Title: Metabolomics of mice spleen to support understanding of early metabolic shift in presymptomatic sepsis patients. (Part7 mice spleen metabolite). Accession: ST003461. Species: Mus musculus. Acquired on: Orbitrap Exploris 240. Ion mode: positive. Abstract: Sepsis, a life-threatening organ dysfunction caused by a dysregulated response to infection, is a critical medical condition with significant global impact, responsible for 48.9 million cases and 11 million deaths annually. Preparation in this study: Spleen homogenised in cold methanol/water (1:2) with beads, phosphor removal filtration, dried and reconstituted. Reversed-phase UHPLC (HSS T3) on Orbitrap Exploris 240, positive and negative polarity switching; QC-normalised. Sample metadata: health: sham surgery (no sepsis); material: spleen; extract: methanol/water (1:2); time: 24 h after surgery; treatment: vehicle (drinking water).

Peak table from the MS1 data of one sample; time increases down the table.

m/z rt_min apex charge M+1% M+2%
203.128 7.28 6.6e5 - - -
133.101 7.28 6.0e5 - - -
189.112 7.28 5.9e5 - - -
171.102 7.28 5.4e5 - - -
202.144 7.28 5.1e5 - - -
93.070 7.28 3.9e5 - - -
183.102 7.28 3.7e5 - - -
799.079 7.28 3.3e5 3 89 -
231.207 7.29 2.1e6 - - -
842.253 7.29 1.3e6 - - -
725.714 7.29 1.1e6 - - -
658.879 7.29 1.1e6 2 73 -
841.852 7.29 1.1e6 - - -
834.441 7.29 7.9e5 - - -
225.043 7.29 7.8e5 - - -
834.689 7.29 6.7e5 - - -
702.045 7.29 5.6e5 - - -
701.878 7.29 5.3e5 - - -
842.652 7.29 4.8e5 - - -
123.117 7.29 4.4e5 - - -
367.238 7.30 2.4e6 - - -
842.052 7.30 1.4e6 - - -
756.910 7.30 5.9e5 - - -
289.122 7.30 5.4e5 - - -
860.459 7.30 4.0e5 - - -
204.105 7.31 7.5e5 - - -
841.651 7.31 4.6e5 - - -
109.101 7.31 3.8e5 - - -
757.079 7.31 3.3e5 - - -
195.138 7.31 3.2e5 - - -
648.639 7.31 3.1e5 - - -
452.241 7.31 3.0e5 - - -
227.125 7.33 1.9e6 - - -
101.096 7.33 1.8e6 - - -
172.133 7.33 1.7e6 - - -
155.107 7.33 9.8e5 - - -
185.115 7.33 7.7e5 - - -
83.086 7.33 6.0e5 - - -
195.099 7.33 5.9e5 - - -
173.117 7.33 4.5e5 - - -
154.123 7.33 3.5e5 - - -
213.160 7.34 1.4e6 - - -
198.149 7.36 1.0e6 - - -
656.374 7.37 1.0e6 - - -
780.199 7.37 9.8e5 - - -
779.998 7.37 8.1e5 - - -
780.400 7.37 7.3e5 - - -
255.207 7.38 2.5e6 - - -
89.071 7.38 1.3e6 - - -
177.127 7.38 7.7e5 - - -
783.560 7.38 6.6e5 - - -
186.149 7.38 5.1e5 - - -
254.173 7.39 3.0e6 - - -
222.146 7.39 1.5e6 - - -
207.159 7.39 1.4e6 - - -
183.138 7.39 1.1e6 - - -
201.148 7.39 6.6e5 - - -
151.096 7.39 4.6e5 - - -
649.427 7.40 2.4e6 - - -
95.085 7.40 1.1e6 - - -
818.445 7.41 2.8e6 - - -
654.556 7.41 1.9e6 - - -
545.798 7.41 1.7e6 - - -
818.194 7.42 3.3e6 2 56 -
828.387 7.42 2.8e6 - - -
663.359 7.42 2.5e6 - - -
828.266 7.42 2.3e6 - - -
862.820 7.42 2.1e6 - - -
655.158 7.42 2.1e6 - - -
767.174 7.42 2.1e6 - - -
739.632 7.42 2.0e6 - - -
817.941 7.42 1.6e6 - - -
767.137 7.42 1.6e6 - - -
798.369 7.42 1.5e6 - - -
796.680 7.42 1.4e6 - - -
900.331 7.42 1.4e6 - - -
767.212 7.42 1.4e6 - - -
479.321 7.42 1.3e6 - - -
900.202 7.42 1.2e6 - - -
766.989 7.44 3.2e6 - - -
829.194 7.44 3.1e6 - - -
796.450 7.44 3.0e6 - - -
796.603 7.44 2.9e6 - - -
828.947 7.44 2.9e6 - - -
766.877 7.44 2.5e6 1 37 41
766.916 7.44 2.4e6 - - -
796.643 7.44 2.4e6 - - -
900.159 7.44 2.1e6 - - -
767.840 7.44 2.0e6 - - -
350.181 7.44 2.0e6 - - -
862.736 7.44 1.9e6 - - -
663.560 7.44 1.8e6 - - -
941.031 7.44 1.7e6 - - -
862.944 7.44 1.7e6 - - -
739.705 7.44 1.6e6 - - -
739.741 7.44 1.3e6 - - -
862.904 7.44 1.2e6 - - -
767.249 7.44 1.2e6 - - -
739.561 7.44 1.2e6 - - -
829.147 7.44 1.1e6 - - -
